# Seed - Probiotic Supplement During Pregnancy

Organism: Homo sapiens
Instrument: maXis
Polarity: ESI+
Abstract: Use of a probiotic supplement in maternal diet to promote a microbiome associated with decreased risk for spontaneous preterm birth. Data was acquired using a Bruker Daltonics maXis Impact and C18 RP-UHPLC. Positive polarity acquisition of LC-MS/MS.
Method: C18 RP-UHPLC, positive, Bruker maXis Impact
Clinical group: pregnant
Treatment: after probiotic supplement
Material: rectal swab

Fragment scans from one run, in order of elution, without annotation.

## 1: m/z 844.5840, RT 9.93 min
(844.5839, 100%);(447.2966, 1%);(621.4164, 1%)

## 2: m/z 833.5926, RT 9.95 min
(389.2514, 100%);(447.2930, 99%);(117.0900, 95%);(679.4601, 78%);(621.4192, 78%);(505.3326, 77%);(563.3779, 70%);(175.1318, 65%);(737.5027, 55%);(795.5421, 38%);(157.1015, 38%);(157.1206, 35%);(331.2083, 31%);(564.3825, 30%)

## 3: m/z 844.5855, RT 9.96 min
(844.5840, 100%);(845.0850, 96%);(843.5772, 9%);(844.0771, 7%);(844.8555, 1%)

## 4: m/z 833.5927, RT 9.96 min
(447.2929, 100%);(505.3333, 100%);(389.2502, 84%);(563.3779, 80%);(117.0897, 75%);(621.4193, 71%);(175.1314, 60%);(679.4631, 54%);(795.5451, 54%);(737.5049, 51%);(186.1221, 48%);(157.1020, 40%);(115.0737, 36%);(157.1196, 36%)

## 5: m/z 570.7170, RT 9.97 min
(570.7171, 100%);(249.0620, 2%);(174.0692, 2%);(307.1042, 1%)

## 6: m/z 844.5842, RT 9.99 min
(844.5839, 100%);(844.0773, 9%);(843.5756, 9%);(844.4643, 1%)

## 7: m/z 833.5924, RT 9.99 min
(447.2924, 100%);(389.2498, 100%);(563.3775, 93%);(505.3369, 90%);(621.4182, 89%);(117.0890, 89%);(679.4647, 80%);(175.1321, 72%);(737.5044, 59%);(795.5437, 52%);(233.1737, 50%);(186.1228, 45%);(115.0735, 44%);(157.1205, 39%)

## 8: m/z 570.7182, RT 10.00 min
(570.7181, 100%);(249.0617, 2%);(365.1387, 2%);(203.0921, 2%);(247.0445, 1%);(505.3321, 1%);(142.0650, 1%);(191.0270, 1%);(232.1079, 1%);(349.1319, 1%)

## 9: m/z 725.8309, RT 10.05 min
(725.8323, 100%);(117.0892, 3%);(175.1318, 2%);(262.2546, 1%);(679.4631, 1%);(99.0806, 1%);(108.0840, 1%);(263.2549, 1%);(233.1700, 1%);(157.1198, 1%);(563.3804, 1%);(204.0906, 1%);(159.1373, 1%);(380.2468, 1%)

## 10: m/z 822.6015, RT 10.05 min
(117.0895, 100%);(175.1317, 82%);(108.0841, 80%);(115.0736, 68%);(157.1211, 59%);(233.1733, 57%);(87.0431, 38%);(137.1049, 27%);(166.1250, 25%);(190.8991, 19%);(159.1364, 19%);(101.0928, 19%);(367.2675, 18%);(425.3081, 15%)

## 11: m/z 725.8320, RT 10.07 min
(725.8319, 100%);(117.0895, 3%);(115.0744, 3%);(87.0441, 2%);(233.1750, 2%);(157.1209, 2%);(723.5615, 1%);(108.0851, 1%);(175.1299, 1%);(438.2829, 1%);(137.1071, 1%);(621.4316, 1%);(510.3286, 1%);(429.2832, 1%)

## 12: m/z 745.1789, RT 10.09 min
(745.1810, 100%);(743.5731, 12%);(726.1666, 4%);(157.1031, 3%);(725.8331, 2%);(726.5001, 2%);(496.8264, 2%)

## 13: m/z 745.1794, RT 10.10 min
(745.1771, 100%);(743.5710, 4%);(190.9009, 4%);(726.1743, 3%);(743.0139, 3%);(725.8411, 3%);(337.1039, 3%);(281.0548, 2%);(438.2950, 2%)

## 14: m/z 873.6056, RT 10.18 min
(873.6046, 100%);(871.5825, 1%);(583.3915, 1%);(186.1212, 1%);(337.1045, 1%);(496.3271, 1%);(795.5435, 1%);(233.1780, 1%)

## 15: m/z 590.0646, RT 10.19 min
(590.0643, 100%);(177.1248, 3%);(203.0904, 2%);(247.0490, 2%);(389.2503, 2%);(174.0708, 2%);(232.1123, 2%);(365.1362, 2%);(337.1100, 2%);(117.9576, 1%);(175.0665, 1%);(305.1730, 1%)

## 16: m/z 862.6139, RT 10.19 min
(447.2948, 100%);(175.1306, 91%);(621.4213, 91%);(117.0900, 88%);(389.2507, 87%);(563.3765, 80%);(737.5028, 76%);(679.4635, 76%);(505.3376, 74%);(795.5484, 68%);(157.1012, 52%);(233.1723, 46%);(115.0738, 44%);(99.0791, 43%)

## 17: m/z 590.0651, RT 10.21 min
(590.0645, 100%);(174.0710, 2%);(249.0606, 2%);(365.1400, 1%);(155.0742, 1%);(177.1252, 1%);(333.2004, 1%);(564.3911, 1%);(307.0969, 1%);(481.2276, 1%);(203.0924, 1%)

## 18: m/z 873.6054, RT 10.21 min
(873.6043, 100%);(872.0810, 1%);(389.2526, 1%)

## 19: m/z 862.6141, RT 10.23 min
(117.0899, 100%);(447.2937, 96%);(505.3324, 87%);(175.1318, 74%);(621.4169, 72%);(563.3750, 72%);(389.2515, 70%);(679.4619, 68%);(859.0840, 63%);(737.5043, 55%);(186.1226, 52%);(795.5466, 52%);(859.5851, 50%);(853.5859, 48%)

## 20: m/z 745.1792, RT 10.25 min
(745.1800, 100%);(743.5958, 1%);(115.9622, 1%);(743.5052, 1%);(743.5661, 1%);(369.3560, 1%);(447.2943, 1%);(700.9972, 1%);(380.7474, 1%);(737.5206, 1%);(203.0918, 1%)

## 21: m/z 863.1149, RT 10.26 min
(447.2921, 100%);(389.2505, 98%);(505.3341, 96%);(117.0892, 90%);(563.3774, 89%);(175.1316, 83%);(621.4191, 81%);(679.4643, 75%);(737.4999, 73%);(233.1744, 63%);(186.1225, 61%);(795.5452, 57%);(853.5892, 56%);(157.1019, 47%)

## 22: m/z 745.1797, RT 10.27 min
(745.1776, 100%);(467.3183, 1%);(743.5321, 1%);(117.0900, 1%);(525.8608, 1%);(525.3566, 1%);(369.3493, 1%);(621.4154, 1%);(445.2748, 1%);(164.9182, 1%);(380.2464, 1%);(331.2103, 1%);(438.2817, 1%);(563.3817, 1%)

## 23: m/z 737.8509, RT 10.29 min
(438.2868, 100%);(409.2695, 94%);(496.3301, 91%);(467.3075, 90%);(380.2469, 73%);(525.3492, 64%);(496.8311, 57%);(438.7900, 51%);(447.2933, 50%);(467.8115, 47%);(554.3687, 44%);(389.2513, 41%);(380.7484, 38%);(554.8723, 36%)

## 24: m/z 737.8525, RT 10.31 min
(409.2675, 100%);(438.2881, 98%);(467.3102, 95%);(496.3283, 90%);(447.2961, 64%);(467.8096, 63%);(554.3705, 59%);(438.7895, 56%);(525.8537, 53%);(389.2519, 52%);(525.3479, 50%);(380.2452, 48%);(409.7664, 47%);(583.3913, 42%)

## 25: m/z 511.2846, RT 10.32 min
(142.9369, 100%);(363.7907, 16%);(408.7868, 14%);(318.7905, 13%);(336.8044, 11%);(381.7969, 8%);(144.9340, 7%);(364.7891, 5%);(117.9568, 5%);(280.8662, 4%);(471.7935, 4%);(232.8548, 4%);(215.7873, 3%);(379.7838, 3%)

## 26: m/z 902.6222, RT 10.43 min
(902.6251, 100%);(899.6162, 1%);(389.2459, 1%);(900.2928, 1%)

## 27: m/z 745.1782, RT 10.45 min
(745.1789, 100%);(505.3348, 1%);(737.5018, 1%);(467.3032, 1%);(337.1055, 1%);(117.0880, 1%);(525.3598, 1%);(175.1320, 1%);(99.0794, 1%);(157.1019, 1%);(157.1184, 1%);(365.1405, 1%);(438.2875, 1%);(655.3647, 1%)

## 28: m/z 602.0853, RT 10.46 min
(438.2879, 100%);(389.2518, 81%);(447.2939, 72%);(409.2656, 65%);(467.3114, 57%);(380.2433, 56%);(505.3329, 55%);(438.7914, 44%);(117.0897, 43%);(409.7678, 40%);(525.3438, 40%);(563.3782, 34%);(496.3307, 34%);(496.8261, 32%)

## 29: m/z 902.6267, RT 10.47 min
(902.6260, 100%);(117.0893, 1%);(745.1876, 1%);(795.5493, 1%);(157.0985, 1%);(69.0436, 1%)

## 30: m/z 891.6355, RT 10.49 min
(447.2931, 100%);(679.4654, 79%);(117.0893, 78%);(389.2506, 71%);(563.3767, 69%);(737.5059, 69%);(888.1079, 62%);(621.4164, 59%);(505.3338, 59%);(795.5430, 58%);(175.1307, 54%);(888.6034, 48%);(186.1218, 48%);(99.0793, 37%)

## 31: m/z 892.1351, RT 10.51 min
(117.0892, 100%);(175.1310, 72%);(447.2927, 68%);(737.5040, 67%);(679.4626, 63%);(505.3357, 61%);(621.4185, 61%);(389.2512, 61%);(795.5482, 59%);(563.3766, 53%);(853.5888, 42%);(157.1202, 38%);(186.1233, 35%);(157.1009, 34%)

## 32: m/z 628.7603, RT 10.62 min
(628.7584, 100%);(317.1708, 6%);(625.3200, 3%);(117.9574, 3%);(190.9004, 2%);(115.9616, 2%);(357.0719, 2%);(365.1434, 2%);(355.0694, 2%);(389.2471, 2%);(174.0726, 2%);(203.0952, 2%);(204.0888, 1%)

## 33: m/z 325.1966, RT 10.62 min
(215.8886, 100%);(233.8979, 66%);(243.8833, 50%);(230.8668, 38%);(261.8939, 38%);(192.8714, 35%);(238.8764, 33%);(202.8661, 29%);(220.8658, 27%);(210.8835, 26%);(116.9693, 24%);(245.8794, 24%);(115.9616, 23%);(263.8896, 20%)

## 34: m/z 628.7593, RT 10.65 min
(628.7595, 100%);(365.1398, 2%);(317.1694, 2%);(117.9576, 2%);(355.0735, 2%);(232.1131, 2%);(447.2961, 2%);(331.2060, 1%);(262.1312, 1%);(115.9633, 1%);(223.0654, 1%);(249.0576, 1%);(204.0887, 1%);(621.4171, 1%)

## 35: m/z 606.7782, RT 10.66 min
(117.0883, 100%);(175.1304, 70%);(87.0436, 45%);(365.1343, 42%);(99.0767, 38%);(115.9623, 35%);(81.0687, 32%);(355.0648, 29%);(177.1250, 28%);(603.4413, 25%);(115.0764, 24%);(604.4066, 24%);(157.1225, 23%);(233.1715, 23%)

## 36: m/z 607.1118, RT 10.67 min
(117.0894, 100%);(87.0418, 87%);(175.1328, 53%);(605.3047, 46%);(117.9579, 42%);(157.1259, 40%);(233.1747, 39%);(115.0723, 35%);(605.4267, 29%);(355.0672, 29%);(101.0916, 23%);(99.0764, 20%);(115.9608, 19%)

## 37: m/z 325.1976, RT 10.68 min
(215.8876, 100%);(243.8825, 86%);(233.8994, 77%);(230.8641, 59%);(220.8674, 55%);(115.9622, 53%);(210.8833, 45%);(192.8724, 40%);(202.8645, 36%);(217.8826, 35%);(261.8961, 34%);(238.8771, 33%);(245.8788, 29%);(126.9663, 26%)

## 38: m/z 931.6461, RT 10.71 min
(931.6472, 100%);(679.4652, 1%);(337.0999, 1%);(737.5081, 1%);(261.1314, 1%);(505.3468, 1%)

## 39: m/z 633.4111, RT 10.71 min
(630.0981, 100%);(629.7621, 67%);(630.4316, 37%);(621.4174, 25%);(505.3367, 23%);(247.0455, 22%);(249.0604, 20%);(563.3832, 19%);(365.1501, 15%);(115.9627, 14%);(629.4361, 14%);(191.0199, 13%);(307.1022, 13%);(622.4218, 13%)

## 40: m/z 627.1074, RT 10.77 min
(624.0346, 100%);(174.0702, 12%);(625.0401, 12%);(542.0146, 9%);(623.0299, 8%);(155.0769, 7%);(563.3796, 7%);(261.1330, 6%);(232.1117, 6%);(175.0698, 5%);(249.0602, 5%);(447.2943, 5%);(438.2900, 5%);(204.0889, 5%)

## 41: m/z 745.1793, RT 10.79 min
(745.1786, 100%);(117.0902, 3%);(175.1340, 3%);(190.9004, 3%);(117.9584, 2%);(438.2897, 2%);(157.1248, 2%);(563.3677, 2%);(737.5015, 2%);(525.3458, 2%);(679.4657, 2%);(115.0729, 2%);(503.3232, 1%);(447.2885, 1%)

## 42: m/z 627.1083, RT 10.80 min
(624.0344, 100%);(625.0381, 14%);(174.0714, 9%);(542.0091, 7%);(232.1136, 6%);(203.0906, 6%);(175.0659, 5%);(223.0608, 5%);(290.1544, 4%);(447.2967, 4%);(621.4170, 4%);(623.0211, 4%);(249.0633, 4%);(117.9587, 4%)

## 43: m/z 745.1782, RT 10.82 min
(745.1794, 100%);(117.0905, 7%);(233.1740, 4%);(175.1319, 4%);(87.0422, 3%);(737.4943, 3%);(621.4207, 3%);(137.1064, 2%);(108.0849, 2%);(525.3510, 2%);(186.1225, 2%);(554.3751, 2%);(99.0805, 2%);(389.2481, 2%)

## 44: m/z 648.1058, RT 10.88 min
(648.1047, 100%);(337.1042, 36%);(115.9626, 3%);(174.0714, 3%);(505.3275, 3%);(338.1061, 3%);(203.0931, 2%);(389.2430, 2%);(117.0913, 2%);(175.1341, 2%);(503.3261, 2%);(175.0688, 2%);(183.0753, 2%);(249.0592, 2%)

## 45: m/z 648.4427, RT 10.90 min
(648.4410, 100%);(337.1046, 21%);(338.1067, 3%);(115.9630, 2%);(174.0687, 2%);(117.9593, 2%);(249.0598, 2%);(447.2999, 2%);(117.0881, 1%);(307.1112, 1%);(390.2627, 1%);(621.4312, 1%);(119.9543, 1%);(563.3699, 1%)

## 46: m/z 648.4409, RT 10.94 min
(648.4411, 100%);(337.1044, 12%);(338.1045, 2%);(621.4213, 2%);(389.2492, 1%);(174.0707, 1%);(447.2933, 1%);(175.0676, 1%);(115.9615, 1%);(371.2418, 1%);(291.1507, 1%);(563.3699, 1%);(155.0512, 1%);(249.0646, 1%)

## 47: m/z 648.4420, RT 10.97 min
(648.4412, 100%);(337.1033, 9%);(389.2510, 1%);(338.1054, 1%);(505.3356, 1%);(232.1137, 1%);(438.2849, 1%);(191.0205, 1%);(621.4217, 1%);(261.1349, 1%);(307.1001, 1%);(174.0704, 1%);(481.2280, 1%);(563.3802, 1%)

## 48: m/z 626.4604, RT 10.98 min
(623.0315, 100%);(624.0335, 27%);(541.0076, 11%);(559.0185, 5%);(478.9896, 4%);(117.0888, 4%);(622.0276, 3%);(540.0050, 3%);(542.0063, 2%);(456.9882, 2%);(476.9981, 2%);(413.9753, 2%);(289.9418, 2%);(416.9734, 2%)

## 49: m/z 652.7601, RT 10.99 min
(337.1026, 100%);(649.4455, 80%);(649.1115, 61%);(649.7773, 36%);(249.0619, 20%);(338.1035, 19%);(307.1023, 18%);(174.0706, 15%);(365.1444, 15%);(247.0462, 14%);(621.4189, 12%);(423.1889, 10%);(481.2346, 10%);(650.1061, 10%)

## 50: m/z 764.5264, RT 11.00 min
(764.5248, 100%);(389.2503, 2%);(525.3498, 1%);(409.2693, 1%);(679.4573, 1%);(467.3116, 1%);(175.1325, 1%);(496.3265, 1%);(115.9620, 1%);(621.4239, 1%);(438.2854, 1%);(117.0909, 1%);(305.0953, 1%);(233.1767, 1%)

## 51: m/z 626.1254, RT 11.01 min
(623.0323, 100%);(624.0328, 21%);(541.0099, 11%);(622.0264, 8%);(540.0055, 5%);(478.9907, 4%);(559.0179, 3%);(477.9911, 3%);(117.0891, 2%);(542.0113, 2%);(456.9890, 2%);(476.9973, 2%);(394.9720, 2%);(414.9773, 2%)

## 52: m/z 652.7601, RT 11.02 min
(337.1040, 100%);(649.4453, 75%);(649.1117, 41%);(649.7757, 25%);(338.1097, 17%);(648.7757, 13%);(621.4189, 13%);(563.3755, 12%);(249.0606, 10%);(305.0896, 10%);(247.0485, 9%);(447.2982, 9%);(650.1079, 9%);(203.0926, 8%)

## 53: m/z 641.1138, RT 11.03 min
(438.2873, 100%);(447.2913, 96%);(409.2664, 94%);(389.2491, 91%);(467.3071, 76%);(380.2441, 67%);(496.3319, 57%);(117.0900, 46%);(438.7884, 44%);(371.2403, 42%);(175.1322, 40%);(525.3516, 40%);(467.8111, 40%);(409.7667, 38%)

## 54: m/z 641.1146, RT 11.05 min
(447.2921, 100%);(438.2876, 100%);(467.3087, 82%);(409.2655, 75%);(389.2493, 63%);(496.3312, 55%);(438.7907, 50%);(467.8109, 49%);(380.2474, 44%);(331.2095, 44%);(505.3358, 40%);(525.3459, 38%);(117.0897, 36%);(409.7711, 35%)

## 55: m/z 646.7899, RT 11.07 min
(337.1038, 100%);(380.2463, 42%);(621.4122, 22%);(203.0905, 21%);(505.3406, 20%);(174.0710, 20%);(232.1111, 20%);(447.2955, 20%);(155.0756, 19%);(563.3770, 18%);(389.2462, 18%);(409.2714, 16%);(438.2965, 16%);(117.0874, 15%)

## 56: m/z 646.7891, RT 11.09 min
(337.1029, 100%);(505.3351, 22%);(203.0903, 22%);(247.0501, 21%);(447.2892, 21%);(409.2699, 18%);(643.4529, 16%);(563.3787, 15%);(621.4255, 15%);(389.2511, 14%);(438.2815, 14%);(468.3116, 13%);(232.1142, 12%);(115.9625, 12%)

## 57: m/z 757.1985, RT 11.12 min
(467.3064, 100%);(438.2866, 93%);(409.2654, 77%);(496.3306, 67%);(467.8118, 57%);(438.7854, 55%);(554.3704, 54%);(117.0893, 51%);(496.8288, 51%);(525.3477, 50%);(409.7672, 47%);(380.2445, 46%);(525.8527, 42%);(351.2241, 37%)

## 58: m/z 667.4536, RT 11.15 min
(667.4543, 100%);(665.9533, 3%);(648.4426, 2%);(115.9612, 1%);(117.0906, 1%);(664.4738, 1%);(337.1050, 1%);(662.2268, 1%);(665.5298, 1%);(505.3407, 1%);(648.1053, 1%);(307.1016, 1%);(641.4355, 1%);(447.2911, 1%)

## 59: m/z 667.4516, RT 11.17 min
(667.4542, 100%);(115.9625, 2%);(664.4705, 1%);(648.4445, 1%);(467.3153, 1%);(365.1418, 1%);(262.1361, 1%);(505.3265, 1%);(525.3493, 1%);(409.2653, 1%);(305.0793, 1%);(525.8658, 1%)

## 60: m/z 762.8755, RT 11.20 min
(525.3475, 100%);(679.4599, 83%);(380.2411, 81%);(737.5121, 80%);(648.1069, 75%);(496.8269, 74%);(117.0898, 73%);(438.2835, 72%);(409.2656, 72%);(621.4227, 68%);(175.1330, 65%);(583.3925, 64%);(447.2955, 60%);(496.3321, 60%)
